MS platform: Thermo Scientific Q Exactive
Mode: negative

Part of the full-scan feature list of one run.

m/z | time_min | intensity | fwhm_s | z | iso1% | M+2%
797.961 | 14.42 | 6.8e5 | 23 | - | - | -
198.975 | 14.42 | 6.5e5 | 38 | - | - | -
622.462 | 14.42 | 5.7e5 | 13 | - | - | -
468.698 | 14.42 | 5.4e5 | 15 | - | - | -
640.938 | 14.42 | 4.6e5 | 19 | - | - | -
589.907 | 14.42 | 4.5e5 | 7 | - | - | -
633.452 | 14.42 | 4.1e5 | 11 | - | - | -
520.480 | 14.42 | 3.5e5 | 8 | - | - | -
938.896 | 14.42 | 3.5e5 | 15 | - | - | -
212.090 | 14.42 | 3.5e5 | 26 | - | - | -
340.916 | 14.42 | 3.3e5 | 19 | - | - | -
156.925 | 14.42 | 2.9e5 | 13 | - | - | -
735.939 | 14.42 | 2.8e5 | 11 | - | - | -
364.734 | 14.42 | 2.4e5 | 12 | - | - | -
808.941 | 14.42 | 1.8e5 | 8 | - | - | -
733.932 | 14.42 | 1.5e5 | 11 | - | - | -
722.901 | 14.42 | 1.5e5 | 9 | - | - | -
438.478 | 14.42 | 1.4e5 | 11 | - | - | -
591.991 | 14.44 | 9.6e5 | 47 | - | - | -
280.978 | 14.44 | 9.4e5 | 59 | - | - | -
722.982 | 14.44 | 5.6e5 | 7 | - | - | -
734.962 | 14.44 | 4.8e5 | 13 | - | - | -
570.987 | 14.44 | 4.3e5 | 15 | - | - | -
804.945 | 14.44 | 3.9e5 | 5 | - | - | -
674.454 | 14.44 | 3.7e5 | 8 | - | - | -
756.457 | 14.44 | 3.3e5 | 15 | - | - | -
621.919 | 14.44 | 2.9e5 | 15 | - | - | -
681.983 | 14.44 | 2.9e5 | 12 | - | - | -
529.985 | 14.44 | 2.1e5 | 11 | - | - | -
480.968 | 14.44 | 1.4e5 | 15 | - | - | -
715.454 | 14.46 | 5.8e5 | 8 | 2 | 126 | -
487.965 | 14.46 | 3.5e5 | 7 | - | - | -
551.492 | 14.46 | 3.4e5 | 13 | - | - | -
365.182 | 14.46 | 3.1e5 | 17 | - | - | -
744.963 | 14.46 | 2.7e5 | 9 | - | - | -
738.961 | 14.46 | 1.7e5 | 16 | - | - | -
526.925 | 14.46 | 1.5e5 | 7 | - | - | -
844.963 | 14.46 | 1.3e5 | 11 | - | - | -
714.998 | 14.48 | 9.7e5 | 12 | - | - | -
703.964 | 14.48 | 7.7e5 | 7 | - | - | -
652.960 | 14.48 | 6.3e5 | 8 | - | - | -
82.003 | 14.48 | 6.2e5 | 25 | - | - | -
693.976 | 14.48 | 5.8e5 | 15 | - | - | -
96.939 | 14.48 | 5.3e5 | 20 | - | - | -
856.894 | 14.48 | 4.9e5 | 17 | - | - | -
521.969 | 14.48 | 4.4e5 | 16 | - | - | -
763.943 | 14.48 | 4.1e5 | 8 | - | - | -
149.055 | 14.48 | 4.0e5 | 49 | - | - | -
763.985 | 14.48 | 3.7e5 | 7 | - | - | -
623.968 | 14.48 | 3.6e5 | 5 | - | - | -
804.987 | 14.48 | 3.4e5 | 7 | - | - | -
976.935 | 14.48 | 3.1e5 | 12 | - | - | -
488.983 | 14.48 | 3.0e5 | 16 | - | - | -
599.978 | 14.48 | 2.6e5 | 8 | - | - | -
785.925 | 14.48 | 1.8e5 | 15 | - | - | -
562.971 | 14.50 | 6.0e5 | 19 | - | - | -
227.087 | 14.50 | 5.8e5 | 33 | - | - | -
797.500 | 14.50 | 5.6e5 | 24 | - | - | -
837.958 | 14.50 | 5.5e5 | 12 | - | - | -
856.978 | 14.50 | 5.1e5 | 21 | - | - | -
674.496 | 14.50 | 4.4e5 | 15 | - | - | -
727.478 | 14.50 | 4.2e5 | 19 | - | - | -
643.485 | 14.50 | 3.1e5 | 13 | - | - | -
815.016 | 14.50 | 3.0e5 | 11 | - | - | -
179.050 | 14.50 | 2.6e5 | 8 | - | - | -
838.462 | 14.50 | 1.7e5 | 7 | - | - | -
101.024 | 14.50 | 1.4e5 | 34 | - | - | -
849.980 | 14.53 | 6.5e5 | 28 | 2 | 53 | -
890.982 | 14.53 | 5.0e5 | 13 | 2 | 70 | -
768.480 | 14.53 | 3.9e5 | 39 | - | - | -
809.481 | 14.53 | 3.8e5 | 30 | - | - | -
820.962 | 14.53 | 3.2e5 | 28 | - | - | -
836.946 | 14.53 | 3.1e5 | 24 | - | - | -
828.986 | 14.53 | 3.1e5 | 8 | - | - | -
816.966 | 14.53 | 2.9e5 | 7 | - | - | -
120.020 | 14.53 | 2.6e5 | 21 | - | - | -
221.030 | 14.55 | 2.5e5 | 21 | - | - | -
645.474 | 14.57 | 4.6e5 | 5 | - | - | -
776.007 | 14.57 | 4.2e5 | 24 | - | - | -
902.962 | 14.57 | 2.1e5 | 21 | - | - | -
899.010 | 14.57 | 1.9e5 | 27 | - | - | -
140.981 | 14.57 | 1.8e5 | 15 | - | - | -
920.085 | 14.59 | 6.6e5 | 9 | 1 | 21 | -
686.477 | 14.59 | 5.3e5 | 16 | - | - | -
652.011 | 14.59 | 3.9e5 | 5 | - | - | -
746.985 | 14.59 | 3.9e5 | 12 | - | - | -
977.019 | 14.59 | 3.8e5 | 27 | - | - | -
918.980 | 14.59 | 3.4e5 | 12 | - | - | -
570.092 | 14.62 | 7.0e5 | 8 | - | - | -
732.015 | 14.62 | 6.9e5 | 28 | 1 | 56 | 44
715.497 | 14.62 | 5.7e5 | 30 | - | - | -
838.502 | 14.62 | 5.1e5 | 15 | - | - | -
493.993 | 14.62 | 4.9e5 | 12 | - | - | -
526.044 | 14.62 | 4.7e5 | 9 | - | - | -
488.089 | 14.62 | 4.2e5 | 8 | - | - | -
444.041 | 14.62 | 3.9e5 | 7 | - | - | -
548.026 | 14.62 | 3.6e5 | 7 | - | - | -
570.008 | 14.62 | 3.5e5 | 8 | - | - | -
204.988 | 14.62 | 3.5e5 | 5 | - | - | -
155.032 | 14.62 | 3.2e5 | 40 | - | - | -
633.553 | 14.62 | 3.2e5 | 23 | - | - | -
630.029 | 14.62 | 3.2e5 | 5 | - | - | -
779.959 | 14.62 | 3.0e5 | 15 | - | - | -
887.532 | 14.62 | 1.6e5 | 17 | - | - | -
74.024 | 14.62 | 1.5e5 | 30 | - | - | -
838.083 | 14.64 | 9.8e5 | 8 | - | - | -
122.985 | 14.64 | 6.5e5 | 8 | - | - | -
411.990 | 14.64 | 4.3e5 | 12 | - | - | -
171.139 | 14.64 | 3.3e5 | 7 | - | - | -
157.011 | 14.64 | 1.3e5 | 8 | - | - | -
735.005 | 14.66 | 3.3e5 | 12 | - | - | -
896.019 | 14.66 | 3.2e5 | 13 | - | - | -
226.027 | 14.66 | 1.4e5 | 15 | - | - | -
70.612 | 14.66 | 1.3e5 | 30 | - | - | -
209.004 | 14.68 | 8.1e5 | 50 | - | - | -
969.032 | 14.68 | 4.6e5 | 7 | - | - | -
974.029 | 14.68 | 4.1e5 | 11 | - | - | -
723.024 | 14.68 | 3.7e5 | 5 | - | - | -
201.020 | 14.68 | 3.5e5 | 13 | - | - | -
899.515 | 14.68 | 2.7e5 | 11 | - | - | -
306.196 | 14.68 | 1.6e5 | 37 | - | - | -
258.047 | 14.68 | 1.2e5 | 23 | - | - | -
82.003 | 14.71 | 6.6e5 | 12 | - | - | -
551.435 | 14.71 | 5.1e5 | 15 | - | - | -
805.027 | 14.71 | 4.5e5 | 33 | 2 | 94 | -
387.785 | 14.71 | 2.1e5 | 31 | - | - | -
307.997 | 14.71 | 1.7e5 | 38 | - | - | -
764.026 | 14.73 | 5.0e5 | 15 | - | - | -
633.495 | 14.73 | 4.9e5 | 12 | - | - | -
701.023 | 14.73 | 3.9e5 | 8 | - | - | -
972.982 | 14.73 | 3.4e5 | 22 | - | - | -
791.982 | 14.73 | 3.2e5 | 9 | - | - | -
621.006 | 14.73 | 2.6e5 | 8 | - | - | -
846.029 | 14.75 | 4.5e5 | 23 | - | - | -
364.978 | 14.75 | 3.9e5 | 22 | - | - | -
920.502 | 14.75 | 3.5e5 | 21 | - | - | -
616.997 | 14.75 | 1.6e5 | 13 | - | - | -
808.979 | 14.77 | 6.1e5 | 43 | - | - | -
526.987 | 14.77 | 4.9e5 | 27 | - | - | -
817.008 | 14.77 | 4.0e5 | 23 | - | - | -
931.982 | 14.77 | 3.8e5 | 19 | - | - | -
716.959 | 14.77 | 1.2e5 | 11 | - | - | -
920.000 | 14.79 | 8.2e5 | 39 | - | - | -
887.029 | 14.79 | 5.6e5 | 8 | - | - | -
142.075 | 14.79 | 4.8e5 | 16 | - | - | -
645.475 | 14.79 | 3.8e5 | 11 | - | - | -
612.974 | 14.79 | 1.6e5 | 10 | - | - | -
140.910 | 14.79 | 1.6e5 | 24 | - | - | -
776.508 | 14.79 | 1.2e5 | 19 | - | - | -
444.984 | 14.82 | 7.2e5 | 46 | - | - | -
821.502 | 14.82 | 5.4e5 | 19 | - | - | -
144.024 | 14.82 | 4.8e5 | 24 | - | - | -
657.497 | 14.82 | 4.8e5 | 10 | - | - | -
632.521 | 14.82 | 4.1e5 | 24 | - | - | -
867.018 | 14.82 | 3.8e5 | 7 | - | - | -
614.986 | 14.82 | 2.8e5 | 10 | - | - | -
850.485 | 14.82 | 2.7e5 | 19 | - | - | -
92.034 | 14.82 | 1.5e5 | 11 | - | - | -
550.620 | 14.84 | 6.4e5 | 27 | - | - | -
632.531 | 14.84 | 4.0e5 | 20 | - | - | -
744.514 | 14.84 | 3.0e5 | 16 | - | - | -
180.037 | 14.84 | 2.7e5 | 20 | - | - | -
714.427 | 14.84 | 1.8e5 | 26 | - | - | -
388.278 | 14.84 | 1.2e5 | 10 | - | - | -
97.026 | 14.91 | 1.5e5 | 32 | - | - | -
810.023 | 14.93 | 8.8e5 | 23 | - | - | -
928.030 | 14.93 | 4.3e5 | 30 | - | - | -
576.998 | 14.93 | 3.7e5 | 8 | - | - | -
832.981 | 14.93 | 3.3e5 | 12 | - | - | -
575.494 | 14.93 | 3.1e5 | 27 | - | - | -
839.004 | 14.93 | 2.1e5 | 8 | - | - | -
810.524 | 14.93 | 1.7e5 | 8 | - | - | -
87.045 | 14.93 | 1.1e5 | 12 | - | - | -
703.011 | 14.95 | 5.8e5 | 19 | - | - | -
82.003 | 14.95 | 5.6e5 | 15 | - | - | -
306.199 | 14.95 | 3.4e5 | 19 | - | - | -
209.999 | 14.95 | 3.0e5 | 23 | - | - | -
879.001 | 14.98 | 8.2e5 | 29 | - | - | -
839.547 | 14.98 | 3.6e5 | 5 | - | - | -
961.504 | 14.98 | 3.3e5 | 14 | - | - | -
470.356 | 14.98 | 1.2e5 | 6 | - | - | -
662.009 | 15.00 | 4.9e5 | 7 | - | - | -
791.980 | 15.00 | 3.6e5 | 4 | - | - | -
347.020 | 15.00 | 3.1e5 | 7 | - | - | -
468.697 | 15.02 | 9.3e5 | 7 | - | - | -
550.609 | 15.02 | 6.0e5 | 7 | - | - | -
646.018 | 15.02 | 3.7e5 | 8 | - | - | -
673.027 | 15.02 | 3.1e5 | 30 | - | - | -
714.418 | 15.02 | 2.6e5 | 6 | - | - | -
851.024 | 15.03 | 6.3e5 | 4 | - | - | -
908.018 | 15.03 | 5.4e5 | 3 | - | - | -
903.504 | 15.03 | 3.9e5 | 18 | - | - | -
118.041 | 15.03 | 3.1e5 | 4 | - | - | -
388.273 | 15.03 | 2.5e5 | 26 | - | - | -
844.962 | 15.03 | 1.6e5 | 30 | - | - | -
185.076 | 15.03 | 1.1e5 | 5 | - | - | -
715.648 | 15.03 | 3.1e5 | 8 | - | - | -
551.443 | 15.04 | 7.5e5 | 7 | - | - | -
769.022 | 15.04 | 6.1e5 | 25 | - | - | -
633.539 | 15.04 | 4.8e5 | 18 | - | - | -
690.994 | 15.04 | 3.5e5 | 3 | - | - | -
282.975 | 15.04 | 3.3e5 | 4 | - | - | -
662.510 | 15.04 | 3.2e5 | 11 | - | - | -
306.197 | 15.04 | 2.3e5 | 13 | - | - | -
533.991 | 15.04 | 6.1e5 | 16 | - | - | -
563.012 | 15.04 | 4.3e5 | 3 | - | - | -
616.496 | 15.04 | 4.1e5 | 25 | - | - | -
608.990 | 15.04 | 3.8e5 | 4 | - | - | -
417.321 | 15.04 | 2.9e5 | 3 | - | - | -
138.020 | 15.04 | 1.8e5 | 7 | - | - | -
657.497 | 15.05 | 5.7e5 | 3 | - | - | -
604.515 | 15.05 | 4.0e5 | 24 | - | - | -
592.028 | 15.05 | 3.3e5 | 12 | - | - | -
809.983 | 15.05 | 1.7e5 | 1 | - | - | -
687.019 | 15.05 | 6.4e5 | 2 | - | - | -
785.516 | 15.05 | 3.9e5 | 1 | - | - | -
933.027 | 15.06 | 7.2e5 | 4 | - | - | -
821.504 | 15.06 | 5.9e5 | 2 | - | - | -
764.025 | 15.06 | 3.1e5 | 2 | - | - | -
972.982 | 15.06 | 2.9e5 | 2 | - | - | -
703.512 | 15.06 | 1.6e5 | 1 | - | - | -
223.916 | 15.06 | 1.5e5 | 2 | - | - | -
621.960 | 15.06 | 1.4e5 | 4 | - | - | -
221.030 | 15.06 | 1.3e5 | 12 | - | - | -
698.499 | 15.06 | 5.4e5 | 5 | - | - | -
778.991 | 15.06 | 3.0e5 | 1 | - | - | -
387.784 | 15.07 | 1.4e5 | 6 | - | - | -
550.612 | 15.07 | 7.6e5 | 4 | - | - | -
949.019 | 15.07 | 3.8e5 | 4 | - | - | -
933.528 | 15.07 | 3.4e5 | 2 | - | - | -
783.025 | 15.07 | 1.6e5 | 4 | - | - | -
429.023 | 15.07 | 1.1e5 | 9 | - | - | -
867.017 | 15.08 | 4.7e5 | 2 | - | - | -
390.033 | 15.08 | 7.6e5 | 52 | - | - | -
780.501 | 15.08 | 5.3e5 | 5 | - | - | -
686.478 | 15.08 | 2.8e5 | 4 | - | - | -
455.013 | 15.09 | 8.7e5 | 53 | - | - | -
635.014 | 15.09 | 6.3e5 | 27 | - | - | -
728.021 | 15.09 | 6.0e5 | 3 | - | - | -
714.418 | 15.09 | 2.7e5 | 4 | - | - | -
592.027 | 15.09 | 1.6e5 | 3 | - | - | -
944.006 | 15.09 | 7.1e5 | 8 | - | - | -
826.014 | 15.09 | 6.9e5 | 4 | 2 | 64 | -
703.011 | 15.09 | 5.0e5 | 2 | - | - | -
509.988 | 15.09 | 4.5e5 | 1 | - | - | -
823.007 | 15.09 | 3.6e5 | 17 | - | - | -
961.503 | 15.10 | 4.5e5 | 2 | - | - | -
537.016 | 15.10 | 7.5e5 | 33 | - | - | -
879.002 | 15.10 | 7.3e5 | 2 | - | - | -
756.500 | 15.10 | 5.5e5 | 2 | - | - | -
839.545 | 15.10 | 4.6e5 | 4 | - | - | -
569.006 | 15.10 | 1.3e5 | 2 | - | - | -
562.970 | 15.11 | 4.0e5 | 2 | - | - | -
696.988 | 15.11 | 2.8e5 | 6 | - | - | -
308.031 | 15.11 | 8.0e5 | 12 | - | - | -
851.025 | 15.11 | 5.8e5 | 3 | - | - | -
739.500 | 15.11 | 5.6e5 | 6 | - | - | -
809.485 | 15.11 | 2.3e5 | 4 | - | - | -
74.024 | 15.11 | 1.8e5 | 3 | - | - | -
470.355 | 15.11 | 1.5e5 | 4 | - | - | -
699.000 | 15.12 | 3.4e5 | 5 | - | - | -
347.020 | 15.12 | 3.2e5 | 2 | - | - | -
962.004 | 15.12 | 1.6e5 | 3 | - | - | -
686.477 | 15.12 | 1.6e5 | 5 | - | - | -
554.039 | 15.12 | 8.1e5 | 15 | - | - | -
633.544 | 15.12 | 5.7e5 | 4 | - | - | -
621.007 | 15.12 | 4.3e5 | 1 | - | - | -
880.547 | 15.12 | 3.3e5 | 3 | - | - | -
757.042 | 15.13 | 8.1e5 | 4 | 2 | 68 | -
551.443 | 15.13 | 7.5e5 | 5 | - | - | -
472.036 | 15.13 | 7.2e5 | 11 | - | - | -
221.030 | 15.13 | 3.6e5 | 3 | - | - | -
715.648 | 15.13 | 3.3e5 | 5 | - | - | -
690.993 | 15.13 | 3.3e5 | 6 | - | - | -
575.494 | 15.14 | 3.4e5 | 6 | - | - | -
850.483 | 15.14 | 2.8e5 | 4 | - | - | -
985.508 | 15.14 | 1.7e5 | 5 | - | - | -
212.090 | 15.14 | 1.6e5 | 2 | - | - | -
987.010 | 15.14 | 1.4e5 | 4 | - | - | -
198.975 | 15.14 | 4.6e5 | 4 | - | - | -
962.549 | 15.14 | 3.6e5 | 7 | - | - | -
292.003 | 15.14 | 3.6e5 | 7 | - | - | -
744.514 | 15.14 | 2.9e5 | 5 | - | - | -
446.980 | 15.14 | 2.3e5 | 3 | - | - | -
974.029 | 15.15 | 4.2e5 | 2 | - | - | -
879.963 | 15.15 | 1.7e5 | 2 | - | - | -
921.046 | 15.15 | 9.5e5 | 10 | - | - | -
575.996 | 15.15 | 9.4e5 | 19 | - | - | -
986.009 | 15.15 | 8.3e5 | 41 | - | - | -
533.991 | 15.15 | 6.3e5 | 3 | - | - | -
619.019 | 15.15 | 4.8e5 | 35 | - | - | -
867.017 | 15.15 | 4.7e5 | 3 | - | - | -
903.505 | 15.15 | 3.6e5 | 1 | - | - | -
703.512 | 15.15 | 3.3e5 | 6 | - | - | -
908.517 | 15.15 | 2.9e5 | 9 | - | - | -
388.273 | 15.15 | 1.8e5 | 5 | - | - | -
456.008 | 15.15 | 1.6e5 | 2 | - | - | -
124.001 | 15.16 | 7.1e5 | 7 | - | - | -
838.502 | 15.16 | 5.4e5 | 3 | - | - | -
662.008 | 15.16 | 5.3e5 | 2 | - | - | -
897.498 | 15.16 | 5.0e5 | 44 | - | - | -
928.032 | 15.16 | 3.2e5 | 4 | - | - | -
691.186 | 15.16 | 3.1e5 | 6 | - | - | -
135.045 | 15.16 | 2.7e5 | 4 | - | - | -
180.037 | 15.16 | 1.9e5 | 2 | - | - | -
387.785 | 15.16 | 1.7e5 | 4 | - | - | -
785.515 | 15.16 | 3.1e5 | 3 | - | - | -
673.028 | 15.16 | 1.7e5 | 2 | - | - | -
727.478 | 15.16 | 1.4e5 | 3 | - | - | -
236.065 | 15.17 | 4.4e5 | 4 | - | - | -
180.041 | 15.17 | 3.2e5 | 5 | - | - | -
118.041 | 15.17 | 1.6e5 | 4 | - | - | -
745.013 | 15.17 | 1.4e5 | 4 | - | - | -
85.595 | 15.17 | 1.4e5 | 31 | - | - | -
810.023 | 15.18 | 7.8e5 | 3 | - | - | -
82.003 | 15.18 | 5.5e5 | 2 | - | - | -
800.049 | 15.18 | 3.6e5 | 5 | - | - | -
987.010 | 15.18 | 2.7e5 | 2 | - | - | -
851.025 | 15.18 | 6.7e5 | 5 | - | - | -
645.474 | 15.18 | 2.5e5 | 5 | - | - | -
388.273 | 15.18 | 1.7e5 | 5 | - | - | -
633.538 | 15.19 | 5.6e5 | 2 | - | - | -
374.005 | 15.19 | 4.0e5 | 4 | - | - | -
715.644 | 15.19 | 3.3e5 | 2 | - | - | -
932.525 | 15.19 | 9.1e5 | 21 | - | - | -
551.449 | 15.19 | 7.9e5 | 3 | - | - | -
744.012 | 15.19 | 7.4e5 | 16 | - | - | -
921.547 | 15.19 | 4.4e5 | 2 | - | - | -
768.483 | 15.19 | 2.7e5 | 6 | - | - | -
963.051 | 15.20 | 5.3e5 | 5 | - | - | -
577.548 | 15.20 | 1.3e5 | 29 | - | - | -
129.092 | 15.20 | 1.1e5 | 3 | - | - | -
468.709 | 15.21 | 1.0e6 | 2 | - | - | -
862.002 | 15.21 | 1.0e6 | 3 | - | - | -
779.999 | 15.21 | 9.9e5 | 7 | - | - | -
973.528 | 15.21 | 6.9e5 | 6 | - | - | -
550.625 | 15.21 | 6.7e5 | 2 | - | - | -
785.014 | 15.21 | 6.5e5 | 5 | - | - | -
892.025 | 15.21 | 6.0e5 | 3 | - | - | -
82.003 | 15.21 | 5.9e5 | 7 | - | - | -
636.042 | 15.21 | 5.3e5 | 12 | - | - | -
849.981 | 15.21 | 4.8e5 | 4 | 2 | 71 | -
949.018 | 15.21 | 4.7e5 | 2 | - | - | -
633.495 | 15.21 | 3.5e5 | 2 | - | - | -
592.028 | 15.21 | 3.3e5 | 3 | - | - | -
282.975 | 15.21 | 3.1e5 | 3 | - | - | -
891.484 | 15.21 | 1.7e5 | 2 | - | - | -
779.961 | 15.21 | 1.5e5 | 3 | - | - | -
990.020 | 15.21 | 1.4e5 | 3 | - | - | -
140.959 | 15.21 | 5.9e5 | 2 | - | - | -
141.066 | 15.21 | 4.9e5 | 2 | - | - | -
928.030 | 15.21 | 3.0e5 | 4 | - | - | -
962.549 | 15.21 | 2.8e5 | 4 | - | - | -
387.786 | 15.21 | 1.6e5 | 3 | - | - | -
265.074 | 15.21 | 1.4e5 | 4 | - | - | -
306.198 | 15.22 | 1.8e5 | 5 | - | - | -
141.966 | 15.22 | 5.9e5 | 4 | - | - | -
604.516 | 15.22 | 5.4e5 | 1 | - | - | -
887.030 | 15.22 | 5.2e5 | 5 | - | - | -
867.516 | 15.22 | 4.9e5 | 2 | - | - | -
741.003 | 15.22 | 4.4e5 | 2 | - | - | -
903.505 | 15.22 | 4.1e5 | 3 | - | - | -
944.506 | 15.22 | 3.7e5 | 2 | - | - | -
714.432 | 15.22 | 2.9e5 | 3 | - | - | -
723.025 | 15.22 | 1.7e5 | 2 | - | - | -
887.531 | 15.22 | 1.7e5 | 2 | - | - | -
143.023 | 15.23 | 8.9e5 | 72 | - | - | -
703.011 | 15.23 | 7.0e5 | 2 | - | - | -
805.028 | 15.23 | 5.5e5 | 1 | - | - | -
632.529 | 15.23 | 5.1e5 | 4 | - | - | -
732.014 | 15.23 | 4.3e5 | 6 | 1 | 60 | -
862.504 | 15.23 | 4.1e5 | 3 | - | - | -
858.009 | 15.23 | 3.8e5 | 2 | - | - | -
856.977 | 15.23 | 3.0e5 | 3 | - | - | -
776.007 | 15.23 | 2.9e5 | 5 | - | - | -
576.998 | 15.23 | 2.9e5 | 2 | - | - | -
933.027 | 15.23 | 4.6e5 | 6 | - | - | -
727.476 | 15.23 | 2.9e5 | 2 | - | - | -
580.960 | 15.23 | 1.3e5 | 3 | - | - | -
510.024 | 15.24 | 6.7e5 | 14 | - | - | -
591.991 | 15.24 | 6.5e5 | 4 | 2 | 39 | -
569.004 | 15.24 | 3.1e5 | 2 | - | - | -
814.018 | 15.24 | 2.7e5 | 3 | - | - | -
908.518 | 15.24 | 1.3e5 | 3 | - | - | -
568.009 | 15.24 | 5.9e5 | 5 | - | - | -
650.011 | 15.24 | 5.6e5 | 5 | 1 | 44 | -
817.007 | 15.24 | 3.7e5 | 4 | - | - | -
404.998 | 15.24 | 3.4e5 | 2 | - | - | -
155.032 | 15.24 | 2.9e5 | 9 | - | - | -
931.981 | 15.24 | 2.7e5 | 4 | - | - | -
703.512 | 15.24 | 2.5e5 | 2 | - | - | -
486.005 | 15.25 | 7.0e5 | 5 | - | - | -
846.029 | 15.25 | 3.5e5 | 5 | - | - | -
899.011 | 15.25 | 3.3e5 | 3 | - | - | -
694.003 | 15.25 | 1.3e5 | 3 | - | - | -
582.979 | 15.25 | 1.3e5 | 2 | - | - | -
504.995 | 15.25 | 1.2e5 | 5 | - | - | -
895.017 | 15.25 | 6.4e5 | 6 | - | - | -
575.494 | 15.25 | 4.1e5 | 4 | - | - | -
826.515 | 15.25 | 2.7e5 | 3 | - | - | -
